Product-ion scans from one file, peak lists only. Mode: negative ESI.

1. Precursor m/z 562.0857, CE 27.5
* 125.024 -> 20.1,
* 161.024 -> 21.8,
* 189.019 -> 21.1,
* 217.015 -> 27.5,
* 245.010 -> 23.9,
* 273.005 -> 41.1,
* 301.001 -> 18.6,
* 316.995 -> 100.0,
* 516.081 -> 19.0,
* 544.073 -> 19.0

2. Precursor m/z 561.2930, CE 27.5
* 59.013 -> 82.7,
* 61.987 -> 25.3,
* 71.013 -> 46.1,
* 73.028 -> 15.3,
* 85.028 -> 19.7,
* 89.023 -> 26.5,
* 101.023 -> 41.2,
* 113.024 -> 22.6,
* 355.214 -> 25.1,
* 501.270 -> 100.0

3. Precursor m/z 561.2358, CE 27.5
* 59.013 -> 36.4,
* 71.013 -> 25.7,
* 89.023 -> 26.0,
* 101.024 -> 16.8,
* 132.021 -> 18.7,
* 134.037 -> 37.6,
* 160.016 -> 91.9,
* 175.040 -> 100.0,
* 193.050 -> 41.6,
* 561.230 -> 94.5

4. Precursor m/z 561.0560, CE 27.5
* 79.956 -> 2.2,
* 96.959 -> 100.0,
* 125.023 -> 1.5,
* 271.026 -> 1.1,
* 289.073 -> 2.0,
* 316.023 -> 3.8,
* 317.029 -> 1.1,
* 463.089 -> 4.6

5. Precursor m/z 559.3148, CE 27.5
* 58.029 -> 7.5,
* 59.013 -> 6.5,
* 119.049 -> 8.0,
* 129.103 -> 25.4,
* 155.082 -> 11.0,
* 180.066 -> 18.3,
* 223.145 -> 7.2,
* 249.161 -> 12.7,
* 293.151 -> 12.5,
* 559.315 -> 100.0

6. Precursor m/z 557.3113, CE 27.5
* 59.012 -> 4.4,
* 61.986 -> 5.2,
* 71.012 -> 1.8,
* 125.024 -> 2.6,
* 169.013 -> 1.5,
* 313.239 -> 3.1,
* 359.281 -> 100.0,
* 360.284 -> 11.4,
* 521.336 -> 2.1,
* 557.314 -> 18.8

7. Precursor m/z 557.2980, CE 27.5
* 59.013 -> 9.6,
* 61.987 -> 7.1,
* 81.034 -> 6.0,
* 83.013 -> 1.9,
* 125.024 -> 13.9,
* 169.014 -> 1.7,
* 335.223 -> 3.3,
* 351.254 -> 5.5,
* 395.245 -> 100.0,
* 396.248 -> 14.1

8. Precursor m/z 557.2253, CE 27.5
* 59.013 -> 37.3,
* 71.013 -> 27.2,
* 89.023 -> 20.2,
* 101.023 -> 21.2,
* 125.024 -> 19.2,
* 163.061 -> 17.1,
* 169.014 -> 24.4,
* 211.025 -> 13.5,
* 271.046 -> 14.4,
* 557.224 -> 100.0

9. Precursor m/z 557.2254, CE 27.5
* 59.013 -> 19.8,
* 71.013 -> 13.7,
* 89.023 -> 10.2,
* 101.023 -> 10.9,
* 123.008 -> 10.6,
* 125.024 -> 17.4,
* 169.014 -> 19.5,
* 199.134 -> 11.5,
* 405.214 -> 20.6,
* 557.224 -> 100.0

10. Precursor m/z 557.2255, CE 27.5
* 59.013 -> 3.7,
* 123.008 -> 10.4,
* 125.024 -> 16.8,
* 139.003 -> 4.0,
* 151.003 -> 7.0,
* 168.006 -> 4.1,
* 169.014 -> 24.1,
* 211.025 -> 12.7,
* 271.047 -> 15.6,
* 557.225 -> 100.0

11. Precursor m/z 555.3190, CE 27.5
* 59.013 -> 100.0,
* 61.987 -> 8.6,
* 125.024 -> 4.6,
* 147.117 -> 16.7,
* 148.121 -> 9.7,
* 149.124 -> 3.0,
* 169.014 -> 2.8,
* 209.118 -> 25.8,
* 211.134 -> 36.4,
* 300.999 -> 3.3

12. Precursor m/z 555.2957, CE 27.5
* 59.011 -> 2.1,
* 61.986 -> 1.8,
* 125.022 -> 2.3,
* 169.014 -> 2.6,
* 327.255 -> 7.5,
* 339.255 -> 2.9,
* 357.265 -> 100.0,
* 358.269 -> 11.2,
* 403.011 -> 4.0,
* 555.301 -> 15.3

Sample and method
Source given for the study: Vernicia fordii
Mass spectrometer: Q Exactive
Dataset: Reference metabolome of Vernicia fordii, several tissues, redundant spectra removed
